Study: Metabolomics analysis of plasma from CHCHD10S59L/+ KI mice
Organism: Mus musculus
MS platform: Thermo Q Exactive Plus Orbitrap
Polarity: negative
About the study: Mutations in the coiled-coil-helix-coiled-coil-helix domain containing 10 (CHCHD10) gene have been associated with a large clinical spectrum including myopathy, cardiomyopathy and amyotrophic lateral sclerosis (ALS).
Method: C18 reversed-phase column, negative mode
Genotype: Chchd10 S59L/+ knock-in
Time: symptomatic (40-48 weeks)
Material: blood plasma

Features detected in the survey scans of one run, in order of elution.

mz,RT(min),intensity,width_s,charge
118.926,10.44,3.1e5,3,-
468.238,10.44,2.6e5,4,1
414.097,10.45,6.6e5,4,1
365.197,10.45,2.1e5,10,-
313.128,10.45,1.6e5,3,-
255.122,10.46,6.7e5,3,1
268.117,10.46,1.7e5,3,-
245.140,10.46,8.7e5,4,1
323.109,10.46,2.7e5,3,1
259.119,10.47,4.3e5,4,1
357.193,10.47,1.6e5,4,-
173.118,10.47,1.8e5,5,-
609.317,10.48,9.8e5,4,1
299.150,10.48,4.1e5,4,1
239.048,10.48,3.9e5,3,1
153.018,10.48,2.1e5,6,-
385.235,10.48,2.9e5,4,1
211.097,10.48,2.1e5,4,-
485.197,10.48,1.8e5,5,-
677.304,10.48,1.7e5,4,1
118.926,10.49,3.5e5,2,-
389.222,10.49,1.9e5,4,1
634.301,10.50,2.7e5,8,1
475.205,10.50,3.8e5,3,-
359.256,10.51,2.2e5,3,-
239.078,10.51,2.1e5,17,-
197.118,10.52,4.0e5,5,1
289.166,10.52,2.5e5,3,1
333.149,10.52,2.1e5,3,-
301.039,10.52,2.1e5,4,-
239.129,10.52,1.7e5,5,-
261.171,10.53,7.5e5,4,1
548.371,10.53,1.5e5,6,-
497.197,10.54,1.6e5,3,1
442.202,10.54,2.3e5,5,-
411.251,10.55,3.2e5,9,1
266.989,10.55,2.3e5,4,-
325.166,10.55,1.9e5,6,-
360.240,10.55,1.9e5,4,-
364.136,10.55,2.5e5,4,1
372.240,10.55,1.6e5,7,-
403.198,10.56,2.2e5,7,-
117.918,10.57,7.0e5,10,-
213.113,10.57,6.5e5,5,-
257.140,10.57,5.1e5,6,1
301.123,10.57,4.6e5,4,-
118.926,10.57,3.6e5,3,-
179.107,10.57,1.5e5,3,-
271.156,10.58,3.3e5,3,-
170.118,10.58,1.6e5,8,-
256.156,10.59,1.0e6,44,-
132.922,10.59,8.3e5,68,-
217.017,10.59,6.3e5,6,-
214.108,10.59,3.5e5,7,-
104.953,10.59,3.0e5,25,-
134.864,10.59,2.0e5,4,-
165.978,10.59,1.9e5,4,-
117.918,10.59,9.0e5,31,-
682.320,10.59,8.4e5,7,1
114.933,10.59,7.5e5,9,-
128.949,10.59,6.9e5,6,-
589.390,10.59,6.5e5,3,1
146.960,10.59,6.2e5,33,-
413.266,10.59,5.9e5,4,1
159.102,10.59,5.7e5,10,-
305.138,10.59,4.2e5,3,-
132.867,10.59,3.8e5,9,-
169.086,10.59,3.1e5,2,-
750.308,10.59,3.0e5,5,1
453.191,10.59,2.7e5,5,-
110.975,10.59,2.3e5,4,-
331.176,10.59,1.7e5,3,-
441.171,10.60,8.5e5,3,1
102.956,10.60,7.4e5,15,-
61.987,10.60,4.2e5,3,-
273.135,10.60,3.9e5,4,-
153.018,10.60,2.1e5,7,-
259.119,10.60,2.1e5,4,-
366.241,10.60,1.9e5,5,-
225.113,10.60,1.9e5,4,-
266.140,10.60,1.5e5,3,-
245.013,10.60,2.8e5,4,-
680.304,10.60,2.0e5,5,-
208.061,10.61,4.4e5,4,-
132.941,10.61,4.1e5,6,-
146.938,10.61,3.6e5,125,-
503.214,10.61,2.7e5,4,-
636.316,10.61,2.6e5,5,-
97.930,10.61,1.8e5,3,-
114.933,10.62,7.5e5,8,-
185.081,10.62,2.3e5,4,-
132.981,10.62,1.8e5,7,-
341.198,10.62,1.5e5,5,-
326.234,10.62,2.4e5,3,-
467.313,10.62,2.3e5,4,-
415.282,10.62,2.0e5,5,-
333.136,10.63,4.1e5,57,-
84.989,10.63,2.0e5,67,-
136.891,10.63,2.0e5,5,-
118.926,10.63,4.2e5,2,-
164.071,10.63,3.0e5,3,-
118.932,10.63,2.0e5,7,-
582.881,10.63,1.8e5,6,-
610.301,10.63,4.3e5,7,-
407.217,10.63,4.0e5,3,-
100.925,10.63,3.0e5,43,-
199.134,10.64,2.9e5,3,-
164.927,10.64,5.0e5,232,-
118.926,10.64,3.2e5,2,-
388.235,10.65,2.9e5,6,-
594.306,10.65,1.9e5,3,-
299.150,10.65,3.1e5,4,-
200.129,10.66,5.6e5,4,1
537.221,10.66,1.6e5,5,-
342.229,10.67,2.6e5,4,1
259.155,10.67,2.3e5,4,-
341.245,10.68,2.7e5,3,-
196.134,10.68,1.5e5,2,-
100.932,10.69,3.4e5,1,-
346.235,10.69,2.1e5,4,-
309.133,10.69,6.1e5,4,1
377.120,10.69,1.8e5,5,-
538.351,10.70,2.7e5,3,1
115.932,10.70,1.7e5,1,-
316.213,10.71,2.1e5,3,1
305.062,10.71,2.1e5,3,-
144.074,10.71,1.9e5,8,-
235.074,10.71,1.7e5,3,-
225.074,10.72,5.3e5,3,-
364.227,10.72,1.6e5,6,-
118.926,10.72,3.3e5,3,-
211.058,10.73,5.1e5,10,-
276.091,10.73,1.6e5,5,-
241.145,10.73,6.7e5,6,1
280.967,10.73,1.7e5,5,-
241.106,10.74,3.7e5,3,1
185.118,10.74,1.5e5,5,-
169.992,10.74,4.3e5,7,-
266.152,10.75,5.9e5,62,-
253.145,10.75,3.2e5,3,1
367.213,10.75,2.6e5,9,-
278.107,10.75,2.0e5,4,-
285.171,10.75,3.4e5,4,1
207.102,10.76,2.0e5,3,-
337.037,10.76,2.4e5,4,-
373.086,10.77,8.0e5,3,1
299.082,10.77,8.0e5,3,1
441.074,10.77,3.0e5,3,-
393.229,10.77,2.8e5,3,1
435.057,10.77,2.7e5,4,-
453.248,10.77,2.3e5,3,-
475.230,10.77,2.3e5,2,1
295.070,10.77,2.3e5,3,-
503.045,10.77,1.8e5,2,-
209.118,10.77,1.8e5,4,-
197.118,10.77,8.5e5,3,1
310.203,10.77,7.8e5,4,1
367.069,10.77,5.0e5,3,1
326.234,10.77,2.1e5,3,1
153.128,10.77,1.6e5,3,-
145.050,10.78,6.4e5,4,-
118.926,10.78,3.4e5,4,-
528.366,10.78,2.1e5,3,1
271.156,10.79,3.8e5,4,1
292.087,10.79,1.8e5,7,-
311.177,10.79,5.9e5,3,1
221.082,10.80,5.3e5,4,1
403.282,10.81,1.9e5,4,-
245.140,10.81,2.9e5,7,-
371.256,10.82,8.5e5,4,1
287.151,10.82,7.3e5,4,1
389.032,10.82,5.4e5,8,1
377.071,10.82,3.6e5,7,-
309.133,10.82,1.7e5,4,-
146.960,10.83,5.4e5,10,-
313.166,10.83,4.9e5,4,1
214.087,10.83,2.2e5,3,1
190.948,10.84,3.0e5,4,-
256.939,10.84,2.6e5,5,-
256.192,10.84,5.9e5,3,1
258.936,10.84,1.5e5,5,-
188.951,10.85,3.9e5,6,-
417.214,10.85,2.4e5,6,1
361.203,10.86,3.1e5,4,-
385.224,10.87,1.9e5,9,-
285.182,10.87,2.0e5,4,1
118.926,10.87,3.7e5,6,-
267.122,10.87,2.5e5,4,-
494.217,10.88,1.9e5,4,1
395.256,10.89,1.6e5,5,-
180.102,10.89,2.8e5,4,-
259.155,10.89,2.4e5,6,-
331.177,10.89,1.8e5,4,-
269.138,10.91,2.0e5,3,-
303.182,10.91,1.7e5,4,-
201.149,10.91,8.0e5,4,1
373.227,10.91,2.5e5,6,-
255.124,10.91,2.2e5,5,-
249.111,10.92,6.5e5,3,1
193.087,10.92,4.8e5,4,1
